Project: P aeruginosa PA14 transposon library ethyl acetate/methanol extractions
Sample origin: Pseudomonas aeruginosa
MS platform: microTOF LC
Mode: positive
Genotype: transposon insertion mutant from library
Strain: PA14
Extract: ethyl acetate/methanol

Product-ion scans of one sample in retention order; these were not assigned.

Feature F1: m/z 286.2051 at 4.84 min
146.0652,12; 147.0705,8; 159.0757,2; 172.0753,1; 174.0582,9; 175.0667,46; 176.0714,9; 186.0603,100; 187.0631,15; 188.0743,21; 189.0781,2; 192.0683,1; 200.0752,9; 201.0831,8; 202.0886,6; 214.0896,1; 230.1918,1

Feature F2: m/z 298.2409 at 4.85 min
159.0720,100; 161.0861,5; 168.0867,5; 172.0791,41; 173.0844,7; 183.0753,13; 184.0797,56; 185.0863,35; 186.0950,8; 188.0737,3; 195.0542,3; 198.0928,13; 200.1108,4; 210.0987,8; 211.0978,4; 212.1107,5; 214.1259,6; 296.2034,11

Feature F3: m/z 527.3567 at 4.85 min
169.0507,10; 173.0303,12; 209.1155,11; 211.1329,100; 212.1498,9; 229.1426,17; 329.1782,12; 334.9862,9; 357.1894,95; 358.2002,11; 359.1848,10; 373.1628,9; 381.2658,100; 382.2576,23; 383.1785,9; 423.2682,13; 424.0555,10

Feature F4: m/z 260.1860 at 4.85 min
133.0575,14; 144.0930,7; 146.0638,21; 147.0770,18; 159.0779,9; 161.0537,8; 174.0632,12; 175.0670,100; 176.0672,11; 186.0579,8; 188.0759,28; 189.0563,8; 190.0919,10; 202.0871,8; 228.1498,12

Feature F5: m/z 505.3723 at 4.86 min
83.0881,11; 93.0780,6; 95.0873,6; 97.0678,6; 107.0852,5; 111.0458,7; 135.1221,37; 136.1189,6; 137.1396,5; 153.1324,100; 154.1340,17; 171.1420,73; 177.0445,8; 183.0917,9; 262.1011,4; 270.2228,5; 282.1503,4; 287.1835,6

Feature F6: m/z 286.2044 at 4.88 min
132.0816,2; 146.0639,13; 147.0743,3; 148.0752,3; 160.0847,2; 174.0583,9; 175.0670,68; 176.0753,10; 186.0593,100; 187.0649,9; 188.0728,21; 189.0780,5; 200.0736,7; 201.0797,6; 202.0905,8; 203.0882,3; 216.1050,2; 226.1327,2

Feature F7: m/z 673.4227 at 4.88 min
153.1293,5; 169.0489,15; 211.1330,33; 245.0346,6; 263.0497,9; 286.1827,7; 315.1102,93; 316.1146,13; 333.1201,9; 357.1900,7; 381.2654,100; 382.2661,26; 437.0709,5; 503.2485,36; 504.2516,13; 527.3218,39; 528.3297,16; 601.3163,5

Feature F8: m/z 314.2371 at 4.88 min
146.0651,31; 147.0710,16; 158.0602,13; 159.0728,33; 160.0787,33; 162.0567,17; 172.0807,27; 174.0590,17; 175.0667,100; 176.0735,18; 184.0705,10; 186.0668,21; 188.0753,77; 189.0793,16; 198.0957,25; 202.0880,14; 216.1125,9; 312.2310,46

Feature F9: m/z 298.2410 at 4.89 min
159.0722,81; 160.0766,7; 168.0834,10; 172.0788,51; 173.0888,12; 183.0747,6; 184.0815,100; 185.0856,49; 186.0941,26; 188.0817,3; 198.0954,19; 199.0961,7; 200.1091,4; 210.0949,10; 211.1024,5; 214.1315,4; 229.1498,3; 296.2064,22

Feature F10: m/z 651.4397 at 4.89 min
85.0311,6; 93.0733,4; 95.0882,6; 111.1156,5; 135.1197,9; 147.0713,6; 153.1314,100; 154.1353,13; 171.0687,5; 171.1421,87; 172.1481,7; 189.1483,8; 201.0809,3; 221.0832,3; 239.0951,5; 257.1068,5; 275.1201,6; 293.1317,7

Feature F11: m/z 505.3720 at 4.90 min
83.0572,3; 95.0937,5; 97.0680,11; 109.1066,4; 111.1198,4; 115.0853,4; 125.1355,7; 127.0465,5; 135.1214,25; 147.0695,4; 153.1319,100; 154.1367,9; 155.1393,3; 166.0509,7; 171.1415,70; 302.1626,5; 349.1807,4; 435.3402,4

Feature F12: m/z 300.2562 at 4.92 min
146.0660,1; 158.0665,2; 159.0727,53; 160.0787,5; 161.0860,1; 168.0829,2; 169.0940,1; 172.0794,32; 173.0862,6; 175.0630,2; 184.0800,31; 185.0858,22; 186.0943,12; 187.0976,2; 198.0945,4; 199.0993,4; 228.1356,2; 298.2224,100

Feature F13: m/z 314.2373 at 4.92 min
146.0652,25; 147.0700,17; 158.0658,7; 159.0742,38; 160.0781,14; 162.0572,10; 172.0768,25; 174.0584,15; 175.0669,100; 176.0728,18; 184.0809,9; 186.0656,10; 188.0763,48; 189.0813,7; 198.0963,11; 202.0900,10; 226.0957,6; 312.2345,45

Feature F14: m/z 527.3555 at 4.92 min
98.9799,9; 158.9974,10; 169.0527,13; 170.0415,11; 187.0632,9; 193.1093,11; 211.1356,83; 212.1328,13; 216.1045,9; 281.1552,12; 300.2702,8; 357.1964,96; 358.1989,22; 359.1967,14; 369.1837,9; 381.2643,100; 382.2785,23; 414.2416,10

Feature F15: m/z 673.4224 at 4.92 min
109.1064,9; 163.1474,15; 169.0563,10; 175.0569,11; 192.1362,16; 211.1349,35; 212.1311,8; 229.0653,12; 315.1095,87; 334.1116,10; 357.2043,43; 381.2651,100; 382.2614,28; 503.2417,34; 504.2440,11; 527.3188,23; 528.3195,23; 567.3732,10

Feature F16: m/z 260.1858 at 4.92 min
92.0722,20; 129.0659,18; 146.0660,27; 147.0683,94; 151.1947,15; 162.0582,16; 169.0870,12; 175.0650,100; 176.0713,36; 186.0610,44; 187.0457,19; 188.0720,21; 258.1532,18

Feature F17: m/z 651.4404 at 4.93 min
85.0379,8; 95.0935,9; 111.0457,21; 111.1196,7; 129.0587,16; 135.1206,30; 153.1308,48; 163.0636,9; 171.0654,16; 171.1416,100; 172.1455,15; 175.1412,10; 183.0829,9; 189.1495,26; 213.0698,10; 257.1075,11; 307.1575,7; 407.1883,12

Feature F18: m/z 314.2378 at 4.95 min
146.0643,23; 147.0708,10; 158.0691,7; 159.0724,56; 160.0796,9; 172.0811,20; 174.0580,18; 175.0674,100; 176.0685,17; 184.0803,11; 185.0863,7; 186.0876,7; 188.0748,52; 189.0799,20; 198.0937,18; 199.0983,7; 202.0919,12; 312.2362,74

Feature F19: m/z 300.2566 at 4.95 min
145.0584,3; 158.0639,3; 159.0722,43; 160.0787,9; 168.0828,4; 172.0808,27; 173.0865,9; 175.0693,1; 183.0741,2; 184.0802,28; 185.0865,19; 186.0873,8; 187.0947,2; 188.0726,1; 198.0933,2; 199.1008,2; 214.1140,1; 298.2224,100

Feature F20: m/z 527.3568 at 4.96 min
169.0538,10; 211.1358,100; 212.1372,10; 245.0445,8; 263.1027,6; 270.1805,6; 297.6797,5; 326.3618,7; 357.1889,73; 358.1983,6; 379.2504,5; 381.2661,51; 382.2728,23; 383.2733,6; 397.2213,5; 409.1711,5; 415.3187,6; 525.2980,10

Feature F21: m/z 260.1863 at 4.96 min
142.0874,13; 146.0659,13; 147.0792,15; 163.0658,12; 175.0677,100; 176.0702,11; 186.0581,18; 188.0751,68; 189.0860,15; 214.0943,18; 258.1560,24

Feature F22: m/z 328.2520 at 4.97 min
111.0859,6; 120.0469,4; 158.0613,6; 158.9973,5; 159.0696,12; 172.0773,24; 173.0836,9; 175.0567,6; 184.9678,4; 186.0643,8; 197.0800,5; 201.1093,6; 202.0894,7; 238.1250,4; 242.1651,5; 244.1331,5; 325.2388,5; 326.2491,100

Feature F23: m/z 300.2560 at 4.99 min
144.0470,2; 159.0722,42; 160.0805,6; 168.0847,4; 172.0809,24; 173.0861,6; 174.0986,1; 176.0721,3; 182.1010,1; 183.0657,2; 184.0808,37; 185.0860,24; 186.0933,11; 188.1033,1; 198.0983,4; 200.1004,1; 214.1273,3; 298.2231,100

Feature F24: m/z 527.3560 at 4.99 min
170.0582,4; 170.9988,7; 187.0544,6; 211.1347,55; 212.1372,12; 287.1185,6; 288.0914,4; 288.1888,4; 312.0815,4; 329.2359,4; 357.1886,75; 358.1918,16; 359.1932,5; 368.3146,5; 381.2637,100; 382.2700,17; 403.8253,4; 433.2537,6

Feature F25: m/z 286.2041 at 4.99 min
133.0500,4; 146.0638,11; 147.0694,7; 148.0759,4; 159.0725,4; 162.0546,4; 172.0757,6; 174.0550,8; 175.0666,46; 176.0687,11; 184.0785,5; 186.0591,100; 187.0607,17; 188.0719,28; 189.0812,16; 198.1016,4; 201.0851,9; 202.0879,4

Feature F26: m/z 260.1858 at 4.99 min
146.0647,88; 147.0770,20; 148.0759,22; 159.0778,21; 160.0844,22; 172.0757,25; 175.0643,100; 176.0685,17; 177.0699,23; 184.0761,19; 186.0697,43; 188.0758,31; 189.0825,23; 202.0870,15; 212.0754,18

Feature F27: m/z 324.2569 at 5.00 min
159.0698,20; 160.0763,30; 170.0748,22; 172.0795,82; 173.1236,26; 174.0968,14; 180.0596,14; 184.0761,67; 185.0901,15; 186.0994,29; 190.0303,15; 198.0962,100; 199.1077,44; 212.1033,14; 214.1225,15; 221.1184,19; 224.1142,25; 310.3160,14

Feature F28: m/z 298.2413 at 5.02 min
159.0720,72; 160.0754,8; 168.0878,14; 172.0796,49; 173.0860,12; 184.0800,100; 185.0867,64; 186.0928,23; 198.0945,12; 199.1015,3; 200.1143,4; 214.1283,3

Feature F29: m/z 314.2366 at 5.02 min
120.0485,13; 144.0470,10; 146.0648,41; 158.0629,14; 159.0735,47; 162.0594,35; 172.0792,22; 173.0862,13; 174.0613,26; 175.0684,100; 176.0735,20; 184.0807,22; 186.0834,14; 188.0751,56; 189.0760,19; 198.0954,14; 298.2193,12; 312.2138,19

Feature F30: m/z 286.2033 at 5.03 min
133.0574,6; 146.0609,13; 147.0702,12; 159.0746,5; 160.0706,6; 174.0648,6; 175.0682,65; 176.0708,13; 186.0594,100; 187.0620,7; 188.0734,34; 189.0816,17; 198.0926,4; 201.0811,18; 202.0924,11; 217.0801,4; 232.1337,5; 244.0993,4

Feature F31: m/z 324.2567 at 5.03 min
88.0260,10; 120.0470,10; 154.0690,10; 159.0734,35; 160.0814,30; 172.0786,100; 173.0840,17; 182.0494,9; 184.0778,43; 185.0847,34; 187.0282,9; 190.0302,9; 198.0945,35; 199.1008,27; 209.1153,15; 212.1125,13; 250.7813,12; 284.2418,13

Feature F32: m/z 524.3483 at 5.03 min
153.1274,26; 158.9937,12; 160.9646,11; 171.1404,34; 187.0718,11; 211.1341,85; 245.0205,11; 271.1140,10; 299.1225,17; 299.2217,12; 300.2303,11; 329.1548,16; 331.1470,18; 357.1900,75; 374.1975,13; 379.2436,22; 381.2647,100; 397.2298,12

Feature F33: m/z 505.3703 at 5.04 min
69.0744,3; 87.0480,2; 93.0718,4; 95.0856,5; 96.0906,2; 97.0677,7; 99.0750,2; 107.0917,4; 108.0900,2; 109.1008,2; 111.1162,3; 115.0806,3; 135.1225,22; 153.1301,100; 154.1315,8; 171.1416,54; 172.1471,4; 324.0975,2

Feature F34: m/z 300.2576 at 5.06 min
146.0650,3; 159.0721,100; 160.0761,10; 168.0860,5; 172.0808,59; 173.0843,11; 184.0803,28; 185.0850,13; 186.0942,13; 200.1072,2; 214.1289,2; 298.2216,74

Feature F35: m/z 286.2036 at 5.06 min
130.0598,7; 146.0623,13; 147.0706,7; 159.0697,4; 172.0806,7; 174.0579,4; 175.0646,59; 176.0726,9; 186.0594,100; 187.0585,17; 188.0761,21; 189.0763,6; 198.0925,6; 200.0737,7; 202.0923,11; 203.0939,4; 216.1044,6; 268.1725,5

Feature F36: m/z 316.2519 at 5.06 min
146.0592,9; 147.0715,4; 158.0596,3; 159.0714,48; 160.0741,7; 172.0797,8; 173.0909,3; 174.0583,9; 175.0672,46; 176.0702,5; 180.0851,3; 186.0889,6; 188.0759,20; 189.0848,9; 225.0215,3; 276.7793,4; 298.2224,5; 314.2159,100

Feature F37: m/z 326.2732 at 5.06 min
159.0691,47; 160.0786,14; 168.0854,5; 170.0663,5; 172.0784,48; 173.0813,30; 174.0919,6; 176.0767,8; 183.0715,6; 184.0800,31; 185.0853,16; 186.0988,9; 198.0936,22; 199.1018,14; 202.0906,4; 228.1399,4; 252.1042,4; 324.2342,100

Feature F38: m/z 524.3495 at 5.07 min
86.0400,7; 135.1193,12; 153.1324,17; 166.9925,7; 171.1437,10; 172.1425,8; 185.0112,7; 211.1375,51; 229.1712,8; 239.0999,8; 291.1285,8; 302.1174,12; 305.1197,6; 357.1940,51; 357.7603,8; 378.2527,9; 381.2642,100; 509.3143,7

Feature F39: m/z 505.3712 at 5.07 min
69.0691,2; 81.0765,5; 83.0901,2; 85.0319,6; 97.0650,3; 107.0909,3; 109.1079,3; 111.1169,3; 135.1209,20; 136.1253,5; 137.1319,2; 153.1306,100; 154.1334,10; 171.1420,28; 172.1457,3; 189.1547,6; 216.1044,2; 452.2038,2

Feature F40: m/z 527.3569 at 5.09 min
85.0322,6; 169.0499,11; 187.0583,8; 188.0675,5; 211.1342,71; 212.1396,19; 216.0956,5; 219.0237,4; 227.1019,6; 263.0415,6; 357.1921,100; 358.1992,22; 359.2027,5; 381.2647,96; 382.2705,15; 383.2703,9; 456.3353,5; 488.6985,5

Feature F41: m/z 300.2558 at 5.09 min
79.0578,6; 158.0629,6; 159.0728,59; 160.0787,18; 161.0863,7; 168.0859,6; 169.0930,8; 172.0804,46; 173.0869,16; 175.0741,7; 176.0708,6; 184.0823,50; 185.0870,23; 186.0907,8; 198.0889,10; 214.1291,13; 219.1706,7; 298.2216,100

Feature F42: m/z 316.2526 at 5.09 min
146.0668,25; 159.0733,66; 160.0693,9; 162.0581,55; 170.0921,6; 172.0794,18; 173.0809,13; 174.0612,7; 175.0670,41; 183.0747,9; 186.0941,18; 188.0739,20; 189.0865,7; 200.1096,6; 227.0973,12; 245.1113,8; 298.2222,6; 314.2176,100

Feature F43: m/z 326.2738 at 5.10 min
144.0550,4; 159.0717,46; 160.0775,11; 161.0755,6; 172.0811,66; 173.0864,22; 183.0742,9; 184.0836,24; 185.0865,9; 186.0936,7; 190.0365,6; 196.0752,5; 198.0978,36; 199.1019,15; 200.1125,7; 210.0925,10; 225.1178,7; 324.2387,100

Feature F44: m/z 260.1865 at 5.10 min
147.0751,22; 174.0635,11; 175.0686,100; 176.0708,23; 185.1245,10; 188.0714,23

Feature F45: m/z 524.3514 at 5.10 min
98.0690,9; 153.1309,24; 169.0527,17; 171.1452,19; 177.0363,10; 187.0580,8; 211.1347,72; 221.0431,14; 229.1623,9; 245.0311,14; 263.1213,14; 301.1330,16; 357.1920,83; 381.2668,100; 391.1983,12; 409.1983,10; 415.2337,10; 423.2690,9

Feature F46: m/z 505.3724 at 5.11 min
83.0920,2; 90.9566,2; 93.0720,1; 95.0894,5; 97.0716,4; 98.0690,2; 101.0646,2; 107.0909,6; 108.0903,2; 109.1064,4; 111.0911,6; 129.0970,3; 135.1217,23; 136.1255,5; 153.1319,100; 154.1366,6; 171.1425,47; 172.1446,5

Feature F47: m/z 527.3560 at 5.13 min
169.0529,9; 171.0076,3; 188.0676,2; 193.1276,3; 194.1299,2; 203.0946,5; 211.1349,59; 212.1354,6; 213.1473,3; 245.0412,4; 357.1936,100; 358.1985,15; 381.2659,99; 382.2647,8; 409.1858,5; 412.2213,3; 415.2337,3; 466.7430,4

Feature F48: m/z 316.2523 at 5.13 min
120.0474,8; 146.0641,12; 158.0632,13; 159.0718,100; 160.0706,7; 162.0592,16; 163.0665,5; 170.1002,10; 172.0774,17; 174.0558,18; 175.0675,27; 186.0935,28; 188.0768,12; 200.0766,10; 214.1259,6; 215.1353,6; 298.2206,7; 314.2170,85

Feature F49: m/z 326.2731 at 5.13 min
146.0344,5; 157.0428,5; 159.0741,42; 160.0782,26; 170.0719,8; 172.0790,78; 173.0825,25; 183.0718,5; 184.0836,23; 185.0844,14; 186.0934,11; 187.0961,7; 190.0308,15; 198.0964,53; 199.1006,10; 212.1083,7; 214.1231,7; 324.2388,100

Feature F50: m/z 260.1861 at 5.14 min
146.0693,10; 147.0725,24; 158.0509,15; 160.8115,10; 174.0636,18; 175.0683,100; 176.0769,42; 177.0449,10; 186.0596,23; 188.0717,16; 202.0875,26; 258.1512,22

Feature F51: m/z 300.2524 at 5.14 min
137.0130,16; 145.0549,16; 159.0737,66; 172.0786,39; 173.0882,14; 184.0853,19; 185.0899,19; 186.0627,56; 200.0880,10; 202.0603,10; 214.0858,14; 228.1449,7; 242.1561,19; 258.1539,11; 282.2794,17; 286.1804,12; 298.2230,100

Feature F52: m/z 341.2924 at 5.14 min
134.0522,17; 135.1245,16; 158.0909,18; 159.0692,100; 160.0755,22; 162.0613,22; 172.0845,25; 176.0793,24; 184.0850,30; 185.0868,20; 186.0601,21; 196.0878,19; 199.0959,24; 210.0894,15; 252.1365,15; 256.1708,23; 282.1937,22; 298.1760,18

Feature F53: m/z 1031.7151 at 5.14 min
171.1421,1; 211.1337,4; 357.1946,10; 358.2050,2; 381.2641,6; 382.2727,2; 527.3243,100; 528.3283,24; 529.3304,4

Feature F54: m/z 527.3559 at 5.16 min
85.0321,3; 169.0499,6; 187.0643,11; 211.1348,60; 212.1406,9; 245.1007,5; 273.1754,4; 287.1188,3; 295.2000,4; 305.1207,3; 329.1553,5; 331.1358,3; 339.1791,3; 357.1935,80; 358.2019,8; 373.1630,4; 381.2659,100; 382.2664,22

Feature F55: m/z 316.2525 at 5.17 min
146.0636,16; 158.0615,11; 159.0725,100; 160.0714,9; 162.0545,14; 170.1027,6; 172.0783,25; 173.0888,14; 175.0676,47; 176.0730,9; 185.0896,8; 186.0931,33; 188.0738,34; 189.0827,9; 214.1282,9; 245.1074,7; 298.2150,10; 314.2173,47

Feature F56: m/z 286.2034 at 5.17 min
146.0645,24; 147.0746,15; 159.0739,14; 161.1428,8; 172.0759,9; 174.0587,19; 175.0667,100; 176.0726,10; 177.0684,9; 184.0850,10; 186.0591,95; 188.0701,27; 189.0827,10; 200.0775,27; 201.0826,9; 202.0893,17; 214.0855,9; 215.1874,10

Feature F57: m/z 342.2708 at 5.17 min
130.0746,12; 158.0629,40; 159.0696,100; 160.0794,14; 162.0665,14; 172.0822,62; 175.0626,20; 176.0706,11; 183.0697,13; 184.0763,15; 186.0969,22; 198.0945,17; 210.0938,29; 244.1410,20; 286.8380,14; 324.2432,16; 325.2350,22; 340.2327,39

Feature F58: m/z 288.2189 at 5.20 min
142.0572,6; 146.0673,33; 147.0678,13; 158.0665,20; 159.0779,7; 162.0545,10; 175.0687,93; 186.0595,100; 188.0754,21; 189.0759,16; 198.1017,14; 200.0821,6; 201.0837,19; 202.0961,11; 204.8693,7; 249.1588,7; 259.1989,7; 286.1844,86

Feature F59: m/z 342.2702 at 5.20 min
133.0427,35; 135.1167,33; 158.0585,34; 159.0721,91; 160.0763,30; 172.0781,67; 183.0719,33; 186.0852,31; 196.0823,61; 198.0915,30; 202.0870,32; 214.1506,31; 215.1174,31; 223.0944,31; 224.1104,48; 230.1269,30; 271.2505,30; 340.2296,100

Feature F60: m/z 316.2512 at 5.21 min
146.0643,18; 147.0824,8; 154.0691,7; 159.0708,24; 175.0666,78; 176.0673,7; 185.0834,12; 186.0555,22; 188.0733,35; 189.0617,10; 193.0739,9; 201.1186,18; 202.0961,7; 228.1358,9; 246.1255,7; 263.0616,7; 264.1172,12; 314.2202,100
